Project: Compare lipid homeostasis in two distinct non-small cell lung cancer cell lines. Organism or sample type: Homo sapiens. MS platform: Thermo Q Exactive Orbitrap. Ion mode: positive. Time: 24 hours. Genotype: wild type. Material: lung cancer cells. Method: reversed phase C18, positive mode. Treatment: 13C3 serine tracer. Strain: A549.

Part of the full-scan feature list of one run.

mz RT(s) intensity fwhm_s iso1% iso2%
724.488 643 7.8e5 6 43 -
271.312 643 6.3e5 5 - -
512.530 643 5.7e5 4 - -
751.522 643 5.6e5 13 - -
962.612 643 4.9e5 4 51 -
785.465 643 4.9e5 6 43 -
845.556 643 3.8e5 6 - -
1732.279 643 3.6e5 3 - -
997.584 643 3.2e5 4 - -
495.525 643 3.1e5 5 - -
737.553 643 2.9e5 3 - -
748.548 643 2.8e5 15 - -
995.551 643 2.7e5 4 - -
1237.813 643 2.4e5 5 106 65
699.245 643 2.1e5 3 - -
752.522 644 1.8e6 8 34 15
914.700 644 7.4e5 5 52 -
774.502 644 4.7e5 9 - -
1027.792 644 3.9e5 52 101 -
867.538 644 3.4e5 5 - -
367.320 644 3.1e5 7 - -
959.637 644 2.7e5 4 - -
822.561 644 2.3e5 7 - -
712.488 644 2.2e5 11 - -
773.505 644 2.2e5 10 - -
971.010 644 2.2e5 3 - -
516.208 644 2.0e5 23 - -
604.528 645 6.2e5 20 - -
479.481 645 5.4e5 7 - -
982.512 645 5.4e5 7 105 -
274.091 645 4.5e5 15 - -
1285.810 645 3.8e5 9 77 63
349.346 645 3.2e5 5 - -
292.102 645 3.0e5 6 - -
994.507 645 2.8e5 7 - -
630.616 645 2.8e5 4 - -
960.530 645 2.6e5 4 147 -
955.771 645 2.4e5 21 - -
837.548 646 2.2e6 7 53 -
881.511 646 2.0e6 7 47 -
